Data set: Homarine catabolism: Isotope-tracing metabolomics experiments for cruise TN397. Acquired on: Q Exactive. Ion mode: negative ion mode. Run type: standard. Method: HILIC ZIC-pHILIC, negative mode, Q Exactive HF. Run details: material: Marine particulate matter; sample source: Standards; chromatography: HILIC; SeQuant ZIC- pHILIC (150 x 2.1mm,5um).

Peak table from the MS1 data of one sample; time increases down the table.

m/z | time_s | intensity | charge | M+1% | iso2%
174.078 | 575 | 6.5e4 | - | - | -
121.051 | 576 | 4.2e5 | - | - | -
122.035 | 576 | 2.8e5 | - | - | -
200.094 | 576 | 7.7e4 | - | - | -
162.078 | 576 | 6.9e4 | - | - | -
112.039 | 576 | 5.5e4 | - | - | -
188.093 | 576 | 5.4e4 | - | - | -
94.040 | 576 | 5.0e4 | - | - | -
150.030 | 576 | 4.8e4 | - | - | -
82.960 | 577 | 6.3e4 | - | - | -
148.062 | 578 | 5.6e4 | - | - | -
140.046 | 579 | 6.9e4 | - | - | -
164.082 | 579 | 6.0e4 | - | - | -
112.014 | 579 | 5.5e4 | - | - | -
123.067 | 579 | 4.9e4 | - | - | -
364.130 | 579 | 3.9e4 | - | - | -
139.050 | 580 | 7.1e4 | - | - | -
158.046 | 580 | 6.1e4 | - | - | -
61.027 | 580 | 1.1e5 | - | - | -
109.941 | 580 | 4.1e4 | - | - | -
284.268 | 580 | 3.8e4 | - | - | -
216.089 | 581 | 5.4e4 | - | - | -
122.035 | 582 | 1.8e5 | - | - | -
157.011 | 582 | 7.2e4 | - | - | -
116.034 | 583 | 5.2e4 | - | - | -
240.112 | 583 | 4.6e4 | - | - | -
115.006 | 583 | 4.0e4 | - | - | -
413.080 | 584 | 7.0e4 | - | - | -
211.912 | 584 | 5.0e4 | - | - | -
201.078 | 584 | 3.8e4 | - | - | -
94.931 | 585 | 7.5e4 | - | - | -
248.767 | 585 | 5.6e4 | - | - | -
199.170 | 585 | 5.6e4 | - | - | -
214.078 | 585 | 4.6e4 | - | - | -
115.003 | 585 | 4.0e4 | - | - | -
129.030 | 586 | 6.5e4 | - | - | -
168.077 | 587 | 5.2e4 | - | - | -
61.998 | 588 | 1.1e5 | - | - | -
147.029 | 588 | 4.9e4 | - | - | -
200.041 | 589 | 4.6e4 | - | - | -
215.010 | 590 | 5.6e4 | - | - | -
182.043 | 591 | 1.2e5 | - | - | -
124.057 | 591 | 3.7e4 | - | - | -
381.152 | 591 | 1.7e5 | - | - | -
334.027 | 591 | 1.4e5 | - | - | -
239.140 | 591 | 5.0e4 | - | - | -
456.101 | 591 | 4.1e4 | - | - | -
134.046 | 591 | 3.9e4 | - | - | -
139.937 | 592 | 6.1e4 | - | - | -
104.024 | 592 | 5.7e4 | - | - | -
129.030 | 592 | 4.4e4 | - | - | -
99.008 | 592 | 4.0e4 | - | - | -
122.071 | 592 | 3.6e4 | - | - | -
78.918 | 594 | 7.1e4 | - | - | -
95.060 | 594 | 5.1e4 | - | - | -
117.928 | 594 | 5.1e4 | - | - | -
155.946 | 594 | 5.0e4 | - | - | -
199.170 | 594 | 3.7e4 | - | - | -
138.022 | 594 | 3.6e4 | - | - | -
76.003 | 595 | 1.2e5 | - | - | -
112.014 | 595 | 5.2e4 | - | - | -
94.040 | 595 | 4.7e4 | - | - | -
210.931 | 595 | 4.1e4 | - | - | -
66.008 | 596 | 2.1e5 | - | - | -
147.067 | 596 | 1.4e5 | - | - | -
100.003 | 596 | 6.8e4 | - | - | -
75.993 | 596 | 6.3e4 | - | - | -
140.046 | 596 | 4.8e4 | - | - | -
283.637 | 597 | 4.1e4 | - | - | -
109.941 | 597 | 3.7e4 | - | - | -
151.062 | 598 | 4.2e4 | - | - | -
61.001 | 600 | 4.2e5 | - | - | -
293.176 | 600 | 4.3e4 | - | - | -
366.022 | 602 | 5.0e4 | - | - | -
226.909 | 602 | 3.8e4 | - | - | -
96.976 | 603 | 4.6e5 | - | - | -
171.516 | 603 | 1.5e5 | - | - | -
192.087 | 603 | 6.2e4 | - | - | -
362.157 | 603 | 4.9e4 | - | - | -
122.035 | 604 | 2.7e5 | - | - | -
162.078 | 604 | 6.7e4 | - | - | -
225.089 | 604 | 6.3e4 | - | - | -
148.062 | 604 | 4.7e4 | - | - | -
235.121 | 604 | 4.4e4 | - | - | -
137.046 | 604 | 4.2e4 | - | - | -
188.093 | 604 | 3.8e4 | - | - | -
115.050 | 604 | 3.7e4 | - | - | -
315.033 | 605 | 7.5e4 | - | - | -
181.046 | 605 | 6.1e4 | - | - | -
140.046 | 605 | 4.7e4 | - | - | -
150.030 | 605 | 4.6e4 | - | - | -
239.140 | 605 | 3.9e4 | - | - | -
256.059 | 606 | 2.8e5 | 1 | 11 | 28
214.080 | 606 | 9.8e4 | - | - | -
119.034 | 606 | 4.3e4 | - | - | -
140.460 | 607 | 9.6e4 | - | - | -
137.940 | 608 | 2.8e5 | - | - | -
284.268 | 608 | 5.0e4 | - | - | -
115.004 | 608 | 4.0e4 | - | - | -
280.929 | 610 | 4.0e5 | - | - | -
81.952 | 610 | 4.1e4 | - | - | -
138.952 | 610 | 4.2e5 | - | - | -
140.462 | 610 | 9.3e4 | - | - | -
302.911 | 610 | 6.2e4 | - | - | -
106.980 | 610 | 6.1e4 | - | - | -
140.958 | 611 | 4.2e5 | - | - | -
257.034 | 611 | 1.8e5 | - | - | -
208.934 | 611 | 8.7e4 | - | - | -
173.928 | 611 | 8.4e4 | - | - | -
282.925 | 611 | 7.8e4 | - | - | -
262.093 | 612 | 3.6e5 | 1 | 14 | -
91.039 | 612 | 6.2e4 | - | - | -
310.902 | 612 | 5.3e4 | - | - | -
155.946 | 612 | 5.0e4 | - | - | -
210.078 | 612 | 4.4e4 | - | - | -
304.104 | 613 | 1.8e5 | - | - | -
423.162 | 613 | 1.5e5 | - | - | -
214.079 | 613 | 9.1e4 | - | - | -
129.030 | 613 | 7.8e4 | - | - | -
116.034 | 613 | 4.9e4 | - | - | -
210.931 | 613 | 4.3e4 | - | - | -
375.108 | 614 | 5.0e4 | - | - | -
66.008 | 615 | 3.7e5 | - | - | -
322.115 | 615 | 1.4e5 | - | - | -
213.073 | 615 | 9.4e4 | - | - | -
92.032 | 615 | 7.3e4 | - | - | -
174.078 | 615 | 7.0e4 | - | - | -
104.024 | 615 | 6.6e4 | - | - | -
164.046 | 615 | 4.7e4 | - | - | -
115.014 | 615 | 4.1e4 | - | - | -
122.035 | 616 | 2.6e5 | - | - | -
114.935 | 616 | 4.5e4 | - | - | -
164.082 | 616 | 4.1e4 | - | - | -
117.045 | 616 | 3.7e4 | - | - | -
84.027 | 617 | 6.7e4 | - | - | -
139.050 | 617 | 6.1e4 | - | - | -
174.067 | 617 | 5.5e4 | - | - | -
256.236 | 617 | 4.6e4 | - | - | -
150.030 | 617 | 4.5e4 | - | - | -
144.975 | 617 | 3.8e4 | - | - | -
215.009 | 618 | 4.5e4 | - | - | -
61.043 | 619 | 5.9e4 | - | - | -
183.067 | 619 | 4.4e4 | - | - | -
578.187 | 619 | 2.1e5 | - | - | -
119.060 | 619 | 6.4e4 | - | - | -
175.999 | 619 | 6.0e4 | - | - | -
61.037 | 620 | 7.9e4 | - | - | -
61.036 | 622 | 1.2e5 | - | - | -
200.094 | 622 | 5.8e4 | - | - | -
155.017 | 622 | 5.7e4 | - | - | -
316.089 | 623 | 1.4e5 | - | - | -
174.078 | 623 | 4.4e4 | - | - | -
408.118 | 624 | 2.2e5 | - | - | -
309.043 | 624 | 5.7e4 | - | - | -
122.035 | 625 | 1.9e5 | - | - | -
289.070 | 625 | 9.9e4 | - | - | -
201.078 | 625 | 3.9e4 | - | - | -
109.941 | 626 | 7.5e4 | - | - | -
193.997 | 626 | 6.6e4 | - | - | -
215.009 | 626 | 3.6e4 | - | - | -
155.020 | 627 | 2.8e5 | - | - | -
275.075 | 627 | 6.7e4 | - | - | -
226.909 | 627 | 4.1e4 | - | - | -
94.040 | 628 | 4.8e4 | - | - | -
275.062 | 628 | 4.6e4 | - | - | -
257.034 | 629 | 3.3e5 | - | - | -
327.983 | 629 | 1.4e5 | - | - | -
291.066 | 629 | 4.7e4 | - | - | -
213.088 | 629 | 5.8e4 | - | - | -
115.050 | 629 | 4.5e4 | - | - | -
80.011 | 630 | 5.9e4 | - | - | -
256.236 | 630 | 4.2e4 | - | - | -
88.039 | 631 | 2.4e5 | - | - | -
214.080 | 631 | 7.8e4 | - | - | -
93.000 | 631 | 4.0e4 | - | - | -
232.924 | 632 | 9.5e4 | - | - | -
310.902 | 633 | 4.7e4 | - | - | -
161.082 | 634 | 9.4e4 | - | - | -
216.089 | 634 | 6.3e4 | - | - | -
61.043 | 634 | 5.9e4 | - | - | -
185.083 | 634 | 5.6e4 | - | - | -
171.138 | 634 | 4.5e4 | - | - | -
115.029 | 634 | 4.4e4 | - | - | -
98.035 | 635 | 6.4e4 | - | - | -
144.974 | 635 | 4.6e4 | - | - | -
124.058 | 635 | 4.0e4 | - | - | -
96.976 | 636 | 4.7e5 | - | - | -
61.001 | 636 | 4.2e5 | - | - | -
85.040 | 636 | 4.3e4 | - | - | -
84.044 | 636 | 4.2e4 | - | - | -
164.082 | 636 | 3.8e4 | - | - | -
369.016 | 638 | 5.0e4 | - | - | -
132.983 | 638 | 5.0e4 | - | - | -
217.033 | 638 | 3.6e4 | - | - | -
226.907 | 639 | 3.8e4 | - | - | -
61.017 | 640 | 3.6e5 | - | - | -
158.016 | 640 | 3.8e4 | - | - | -
129.030 | 640 | 5.7e4 | - | - | -
149.027 | 642 | 3.6e5 | - | - | -
77.005 | 642 | 8.8e4 | - | - | -
61.006 | 643 | 6.8e4 | - | - | -
61.036 | 644 | 1.1e5 | - | - | -
94.003 | 644 | 5.5e4 | - | - | -
148.062 | 644 | 4.6e4 | - | - | -
143.070 | 644 | 4.3e4 | - | - | -
122.035 | 645 | 2.0e5 | - | - | -
61.027 | 645 | 1.0e5 | - | - | -
293.045 | 646 | 2.3e5 | - | - | -
214.081 | 646 | 9.6e4 | - | - | -
150.030 | 646 | 5.9e4 | - | - | -
225.089 | 646 | 5.5e4 | - | - | -
122.071 | 646 | 3.9e4 | - | - | -
239.113 | 646 | 3.6e4 | - | - | -
244.067 | 647 | 1.9e5 | - | - | -
377.130 | 647 | 6.8e4 | - | - | -
196.062 | 647 | 3.9e4 | - | - | -
217.048 | 648 | 3.1e5 | - | - | -
221.051 | 648 | 9.9e4 | - | - | -
203.053 | 648 | 8.0e4 | - | - | -
174.078 | 648 | 5.8e4 | - | - | -
162.078 | 648 | 5.4e4 | - | - | -
146.054 | 648 | 4.9e4 | - | - | -
201.078 | 648 | 4.7e4 | - | - | -
219.045 | 649 | 1.2e5 | - | - | -
223.028 | 649 | 1.1e5 | - | - | -
147.029 | 649 | 8.2e4 | - | - | -
79.956 | 649 | 5.6e4 | - | - | -
228.070 | 649 | 5.6e4 | - | - | -
301.005 | 649 | 5.0e4 | - | - | -
88.039 | 650 | 4.6e4 | - | - | -
61.002 | 650 | 2.2e5 | - | - | -
79.029 | 650 | 4.3e4 | - | - | -
300.130 | 651 | 7.0e4 | - | - | -
211.912 | 651 | 4.5e4 | - | - | -
122.024 | 651 | 4.0e4 | - | - | -
118.050 | 652 | 4.7e5 | - | - | -
98.024 | 653 | 1.9e5 | - | - | -
100.984 | 653 | 1.2e5 | - | - | -
99.008 | 653 | 4.7e4 | - | - | -
93.000 | 653 | 4.7e4 | - | - | -
124.059 | 653 | 4.3e4 | - | - | -
129.030 | 654 | 5.4e4 | - | - | -
115.003 | 654 | 4.9e4 | - | - | -
151.039 | 654 | 4.2e4 | - | - | -
132.019 | 654 | 4.1e4 | - | - | -
117.045 | 654 | 4.1e4 | - | - | -
156.056 | 654 | 3.9e4 | - | - | -
178.061 | 655 | 5.1e4 | - | - | -
199.170 | 655 | 3.7e4 | - | - | -
146.054 | 656 | 3.7e4 | - | - | -
131.035 | 657 | 3.0e5 | - | - | -
122.035 | 657 | 2.4e5 | - | - | -
107.037 | 657 | 6.4e4 | - | - | -
144.974 | 657 | 3.8e4 | - | - | -
158.030 | 658 | 3.6e4 | - | - | -
165.019 | 659 | 4.7e5 | - | - | -
121.028 | 660 | 2.7e5 | - | - | -
212.938 | 661 | 5.0e4 | - | - | -
122.035 | 662 | 2.3e5 | - | - | -
225.089 | 662 | 6.6e4 | - | - | -
112.014 | 662 | 5.6e4 | - | - | -
158.072 | 662 | 4.1e4 | - | - | -
180.957 | 662 | 4.0e4 | - | - | -
232.924 | 663 | 1.7e5 | - | - | -
95.060 | 663 | 5.1e4 | - | - | -
204.089 | 663 | 4.0e4 | - | - | -
151.062 | 663 | 3.7e4 | - | - | -
108.019 | 664 | 2.0e5 | - | - | -
214.079 | 664 | 6.8e4 | - | - | -
174.078 | 665 | 6.5e4 | - | - | -
155.946 | 665 | 6.2e4 | - | - | -
137.046 | 665 | 5.5e4 | - | - | -
194.939 | 665 | 5.2e4 | - | - | -
191.093 | 665 | 5.0e4 | - | - | -
171.138 | 665 | 4.8e4 | - | - | -
174.954 | 666 | 1.4e5 | - | - | -
61.005 | 666 | 6.8e4 | - | - | -
156.943 | 666 | 6.1e4 | - | - | -
61.001 | 667 | 3.1e5 | - | - | -
122.035 | 667 | 2.0e5 | - | - | -
208.934 | 667 | 8.6e4 | - | - | -
292.892 | 667 | 5.7e4 | - | - | -
148.062 | 667 | 5.4e4 | - | - | -
243.018 | 668 | 1.6e5 | - | - | -
140.965 | 668 | 6.9e4 | - | - | -
152.970 | 668 | 6.5e4 | - | - | -
173.957 | 669 | 2.1e5 | - | - | -
310.902 | 670 | 9.8e4 | - | - | -
150.030 | 670 | 5.7e4 | - | - | -
93.000 | 671 | 4.1e4 | - | - | -
210.931 | 672 | 5.6e4 | - | - | -
61.027 | 673 | 1.0e5 | - | - | -
99.008 | 673 | 5.0e4 | - | - | -
151.050 | 673 | 4.6e4 | - | - | -
61.004 | 674 | 9.3e4 | - | - | -
200.094 | 674 | 5.2e4 | - | - | -
122.071 | 674 | 3.9e4 | - | - | -
104.024 | 675 | 8.7e4 | - | - | -
168.027 | 676 | 6.6e4 | - | - | -
94.040 | 676 | 4.4e4 | - | - | -
265.079 | 676 | 3.8e4 | - | - | -
158.046 | 676 | 7.1e4 | - | - | -
84.027 | 676 | 7.0e4 | - | - | -
78.918 | 676 | 6.8e4 | - | - | -
203.093 | 676 | 5.8e4 | - | - | -
137.046 | 676 | 5.3e4 | - | - | -
210.078 | 676 | 5.2e4 | - | - | -
143.035 | 676 | 4.1e4 | - | - | -
399.065 | 676 | 4.0e4 | - | - | -
79.029 | 676 | 3.6e4 | - | - | -
154.061 | 677 | 5.3e4 | - | - | -
320.011 | 678 | 5.8e4 | - | - | -
235.953 | 679 | 9.3e4 | - | - | -
78.966 | 679 | 7.8e4 | - | - | -
164.082 | 680 | 6.6e4 | - | - | -
61.005 | 680 | 6.3e4 | - | - | -
186.025 | 681 | 7.5e4 | - | - | -
151.062 | 681 | 6.2e4 | - | - | -
143.070 | 681 | 3.9e4 | - | - | -
110.071 | 682 | 3.8e4 | - | - | -
138.030 | 683 | 6.1e4 | - | - | -
174.078 | 683 | 4.7e4 | - | - | -
120.056 | 684 | 4.2e5 | - | - | -
122.035 | 684 | 2.9e5 | - | - | -
150.066 | 684 | 2.6e5 | - | - | -
165.041 | 684 | 3.8e4 | - | - | -
362.022 | 685 | 4.0e4 | - | - | -
165.019 | 686 | 1.4e5 | - | - | -
93.523 | 686 | 6.7e4 | - | - | -
191.093 | 686 | 5.1e4 | - | - | -
117.045 | 686 | 3.9e4 | - | - | -
663.105 | 687 | 1.7e5 | - | - | -
170.045 | 687 | 1.4e5 | - | - | -
61.043 | 687 | 6.4e4 | - | - | -
134.046 | 687 | 4.2e4 | - | - | -
115.029 | 688 | 4.7e4 | - | - | -
144.066 | 689 | 3.2e5 | - | - | -
102.055 | 689 | 2.5e5 | - | - | -
214.080 | 689 | 1.0e5 | - | - | -
61.027 | 689 | 9.8e4 | - | - | -
228.036 | 689 | 4.7e4 | - | - | -
171.138 | 689 | 4.6e4 | - | - | -
155.946 | 689 | 4.3e4 | - | - | -
256.236 | 689 | 4.2e4 | - | - | -
215.009 | 689 | 4.1e4 | - | - | -
61.027 | 689 | 8.3e4 | - | - | -
100.076 | 689 | 7.2e4 | - | - | -
664.107 | 689 | 4.2e4 | - | - | -
61.037 | 690 | 8.6e4 | - | - | -
126.030 | 690 | 5.6e4 | - | - | -
225.089 | 691 | 6.6e4 | - | - | -
122.071 | 691 | 4.8e4 | - | - | -
196.063 | 691 | 4.8e4 | - | - | -
88.039 | 692 | 4.6e5 | - | - | -
85.040 | 692 | 4.9e4 | - | - | -
200.094 | 693 | 7.0e4 | - | - | -
191.057 | 693 | 5.0e4 | - | - | -
228.088 | 693 | 4.4e4 | - | - | -
174.078 | 693 | 4.3e4 | - | - | -
132.019 | 693 | 4.1e4 | - | - | -
79.956 | 694 | 4.4e4 | - | - | -
98.006 | 695 | 3.2e5 | - | - | -
311.989 | 695 | 7.8e4 | - | - | -
61.043 | 695 | 5.7e4 | - | - | -
228.081 | 696 | 2.4e5 | - | - | -
228.070 | 696 | 3.8e4 | - | - | -
193.073 | 696 | 3.7e4 | - | - | -
157.061 | 697 | 1.6e5 | - | - | -
540.054 | 697 | 1.0e5 | - | - | -
191.982 | 698 | 5.8e4 | - | - | -
115.050 | 698 | 3.9e4 | - | - | -
122.035 | 699 | 2.7e5 | - | - | -
61.027 | 699 | 8.8e4 | - | - | -
347.060 | 700 | 6.1e4 | - | - | -
122.035 | 701 | 2.6e5 | - | - | -
112.014 | 701 | 5.1e4 | - | - | -
123.067 | 701 | 3.9e4 | - | - | -
176.082 | 703 | 4.3e4 | - | - | -
199.170 | 703 | 3.7e4 | - | - | -
91.021 | 704 | 3.0e5 | - | - | -
61.002 | 704 | 2.6e5 | - | - | -
79.029 | 704 | 5.0e4 | - | - | -
61.017 | 705 | 3.3e5 | - | - | -
211.912 | 705 | 3.8e4 | - | - | -
96.976 | 709 | 4.0e5 | - | - | -
216.089 | 709 | 7.8e4 | - | - | -
156.056 | 709 | 6.0e4 | - | - | -
174.078 | 709 | 5.7e4 | - | - | -
174.962 | 710 | 4.3e4 | - | - | -
114.055 | 710 | 3.9e4 | - | - | -
115.003 | 710 | 3.7e4 | - | - | -
134.960 | 711 | 1.8e5 | - | - | -
212.938 | 711 | 3.8e4 | - | - | -
232.925 | 712 | 1.3e5 | - | - | -
151.050 | 713 | 4.1e4 | - | - | -
228.089 | 714 | 4.1e4 | - | - | -
190.974 | 714 | 4.1e4 | - | - | -
115.029 | 714 | 3.9e4 | - | - | -
199.170 | 714 | 3.6e4 | - | - | -
142.040 | 715 | 4.0e4 | - | - | -
